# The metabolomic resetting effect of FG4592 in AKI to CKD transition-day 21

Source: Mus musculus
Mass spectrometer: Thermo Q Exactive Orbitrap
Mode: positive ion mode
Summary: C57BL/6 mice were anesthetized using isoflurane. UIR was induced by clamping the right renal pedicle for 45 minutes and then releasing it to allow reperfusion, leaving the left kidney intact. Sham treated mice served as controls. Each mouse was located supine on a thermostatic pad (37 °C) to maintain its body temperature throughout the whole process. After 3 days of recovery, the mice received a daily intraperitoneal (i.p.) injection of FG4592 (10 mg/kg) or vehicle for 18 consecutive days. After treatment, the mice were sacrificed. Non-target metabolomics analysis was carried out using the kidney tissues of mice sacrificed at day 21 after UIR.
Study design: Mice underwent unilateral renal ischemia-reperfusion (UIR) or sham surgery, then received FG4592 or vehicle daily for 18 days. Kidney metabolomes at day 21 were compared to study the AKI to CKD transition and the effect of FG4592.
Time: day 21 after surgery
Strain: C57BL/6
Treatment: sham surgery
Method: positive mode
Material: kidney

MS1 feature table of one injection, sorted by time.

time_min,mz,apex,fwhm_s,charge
13.73,147.0,1.4e6,70,-
13.73,468.3,1.2e6,6,-
13.73,284.3,1.1e6,8,-
13.73,191.1,1.0e6,6,-
13.73,132.0,7.5e5,11,-
13.73,331.7,4.0e5,14,-
13.73,198.2,3.1e5,15,-
13.73,320.2,2.7e5,14,-
13.73,162.1,2.4e5,22,-
13.73,779.5,2.2e5,27,-
13.73,154.1,2.1e5,24,-
13.76,142.0,2.0e6,30,1
13.76,542.3,1.3e6,8,1
13.76,183.0,1.2e6,11,-
13.76,402.4,6.6e5,6,-
13.76,114.1,6.0e5,37,-
13.76,293.2,4.0e5,70,-
13.79,102.1,2.2e6,19,-
13.79,288.3,1.5e6,15,1
13.79,658.3,1.5e6,6,-
13.79,207.0,1.3e6,80,-
13.79,174.1,4.3e5,12,-
13.79,354.9,2.9e5,19,-
13.79,772.6,2.5e5,24,-
13.79,594.3,2.4e5,18,-
13.79,504.3,2.1e5,9,-
13.81,224.0,3.6e6,60,-
13.81,452.3,3.4e6,9,1
13.81,296.2,2.5e6,54,-
13.81,664.3,2.1e6,6,1
13.81,304.3,1.4e6,6,-
13.81,183.0,1.3e6,22,-
13.81,740.5,8.2e5,37,-
13.81,219.2,6.6e5,8,-
13.81,414.4,6.2e5,8,-
13.81,150.1,6.2e5,6,-
13.81,566.3,5.6e5,9,-
13.81,818.7,3.9e5,28,-
13.81,712.5,3.7e5,43,1
13.81,98.1,3.2e5,52,-
13.81,538.4,2.9e5,18,-
13.84,118.1,3.8e6,7,-
13.84,145.0,3.0e6,51,-
13.84,104.1,2.3e6,20,-
13.84,156.0,1.5e6,13,-
13.84,137.0,1.3e6,8,1
13.84,341.3,1.1e6,24,-
13.84,278.2,6.3e5,7,-
13.84,86.1,5.3e5,93,-
13.84,112.5,5.3e5,16,-
13.84,494.3,5.3e5,10,-
13.84,158.2,3.8e5,15,-
13.84,619.5,3.3e5,42,-
13.84,574.5,2.1e5,45,-
13.84,168.1,2.1e5,22,-
13.86,129.1,4.0e6,6,-
13.86,468.4,2.0e6,6,-
13.86,447.4,2.0e6,6,-
13.86,354.3,1.8e6,7,1
13.86,171.1,1.8e6,98,1
13.86,370.4,1.6e6,7,-
13.86,144.1,1.3e6,10,-
13.86,199.2,1.1e6,24,-
13.86,170.2,8.4e5,6,-
13.86,432.2,8.1e5,7,-
13.86,88.1,8.0e5,12,-
13.86,119.1,7.2e5,12,-
13.86,425.4,5.9e5,6,-
13.86,298.3,3.5e5,7,-
13.86,135.1,3.0e5,18,-
13.86,696.5,2.3e5,11,-
13.86,92.7,2.2e5,12,-
13.86,160.1,2.2e5,15,-
13.86,117.1,2.2e5,28,-
13.86,309.3,2.1e5,6,-
13.89,368.4,2.5e6,7,-
13.89,658.3,1.8e6,6,1
13.89,111.1,1.7e6,7,-
13.89,518.3,1.1e6,15,1
13.89,193.2,5.8e5,13,-
13.89,400.3,5.4e5,15,-
13.89,484.4,4.4e5,9,-
13.89,122.1,3.0e5,15,-
13.89,755.5,2.8e5,30,-
13.89,576.5,2.7e5,73,-
13.89,583.4,2.1e5,14,-
13.91,814.6,1.1e6,36,1
13.91,374.4,7.9e5,6,-
13.91,178.1,7.5e5,7,-
13.91,114.1,7.4e5,6,-
13.91,510.4,5.0e5,10,-
13.91,801.7,4.5e5,7,1
13.91,534.5,3.5e5,7,-
13.91,119.1,3.4e5,15,-
13.91,183.1,3.3e5,21,-
13.91,339.3,3.2e5,16,-
13.91,583.3,2.4e5,21,-
13.91,681.6,2.3e5,21,-
13.91,155.1,2.1e5,21,-
13.93,132.1,2.1e6,7,-
